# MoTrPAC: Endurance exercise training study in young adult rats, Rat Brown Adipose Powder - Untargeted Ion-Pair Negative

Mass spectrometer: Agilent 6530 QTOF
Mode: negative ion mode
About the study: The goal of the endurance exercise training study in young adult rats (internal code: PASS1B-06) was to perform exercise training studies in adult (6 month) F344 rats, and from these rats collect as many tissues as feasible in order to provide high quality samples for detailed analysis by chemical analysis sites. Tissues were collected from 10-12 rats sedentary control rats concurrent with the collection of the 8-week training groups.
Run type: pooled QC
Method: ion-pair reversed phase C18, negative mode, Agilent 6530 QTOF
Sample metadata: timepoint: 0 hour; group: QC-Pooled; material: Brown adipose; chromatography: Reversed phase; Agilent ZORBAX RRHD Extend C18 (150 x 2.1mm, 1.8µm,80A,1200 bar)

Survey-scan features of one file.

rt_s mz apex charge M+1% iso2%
204 580.985 2.5e3 - - -
204 450.922 2.2e3 - - -
205 118.926 2.7e3 - - -
205 352.949 2.2e3 - - -
207 505.000 3.5e3 - - -
211 518.951 2.6e3 - - -
211 574.954 2.2e3 - - -
211 436.948 2.2e3 - - -
213 498.983 4.1e3 - - -
213 334.977 2.3e3 - - -
214 447.921 3.0e3 - - -
214 529.924 3.0e3 - - -
214 347.946 2.9e3 - - -
215 580.982 2.7e3 - - -
215 429.949 2.7e3 - - -
215 435.965 2.2e3 - - -
216 291.989 5.8e3 - - -
216 443.036 5.7e3 1 26 42
216 507.066 3.3e3 - - -
216 465.017 2.7e3 - - -
216 492.950 2.3e3 - - -
216 406.993 2.3e3 - - -
216 557.135 2.2e3 - - -
217 349.077 7.2e3 1 17 -
217 425.063 6.1e3 - - -
217 267.935 3.9e3 - - -
217 440.028 2.9e3 - - -
217 383.014 2.9e3 - - -
217 511.951 2.5e3 - - -
217 525.039 2.3e3 - - -
217 385.010 2.2e3 - - -
218 535.155 5.5e3 - - -
218 249.979 4.1e3 - - -
218 365.920 3.4e3 - - -
219 134.895 2.3e3 - - -
220 436.108 4.1e3 - - -
221 1067.048 9.6e3 1 36 -
221 966.001 9.4e3 - - -
221 982.998 9.4e3 1 27 -
221 1155.977 5.0e3 - - -
221 1035.936 4.4e3 - - -
221 1055.895 3.3e3 - - -
221 522.063 3.2e3 - - -
222 337.063 4.8e3 - - -
222 366.999 4.5e3 - - -
222 102.056 3.9e3 - - -
222 168.028 3.5e3 - - -
222 359.045 2.5e3 - - -
222 500.081 2.5e3 - - -
222 128.036 2.2e3 - - -
223 515.046 4.8e3 - - -
224 201.981 4.9e3 - - -
224 115.921 4.6e3 - - -
224 347.017 2.5e3 - - -
225 215.961 8.1e3 1 21 -
225 132.924 7.3e3 - - -
225 99.926 5.0e3 - - -
225 227.961 4.0e3 - - -
225 100.934 3.4e3 - - -
226 516.046 2.6e3 - - -
226 478.100 2.5e3 1 27 -
227 349.019 8.0e3 1 23 45
227 346.012 6.6e3 - - -
227 316.084 4.5e3 - - -
228 353.028 5.8e3 - - -
228 371.001 3.5e3 - - -
228 540.035 2.4e3 1 37 -
228 722.029 2.1e3 - - -
229 414.126 6.4e3 1 22 -
230 436.109 4.5e3 1 22 -
230 1038.933 2.6e3 - - -
230 385.009 2.6e3 - - -
230 368.000 2.2e3 - - -
231 117.929 4.4e3 - - -
231 326.018 2.1e3 - - -
232 443.035 3.3e3 - - -
232 349.077 3.2e3 - - -
232 535.156 2.7e3 - - -
232 425.063 2.3e3 - - -
233 118.926 3.3e3 - - -
237 440.968 2.2e3 - - -
238 505.000 3.0e3 - - -
238 318.976 2.6e3 - - -
238 732.929 2.1e3 - - -
239 576.940 3.1e3 1 36 -
239 413.983 2.6e3 - - -
239 412.933 2.3e3 - - -
239 455.995 2.2e3 - - -
239 352.948 2.2e3 - - -
240 516.955 5.0e3 - - -
240 498.982 4.2e3 - - -
240 410.938 2.8e3 - - -
240 598.958 2.8e3 1 39 -
240 534.922 2.3e3 - - -
240 159.940 2.3e3 - - -
241 381.009 6.4e3 - - -
241 316.979 5.7e3 - - -
241 474.968 5.5e3 1 23 -
241 529.924 4.6e3 - - -
241 463.012 4.1e3 - - -
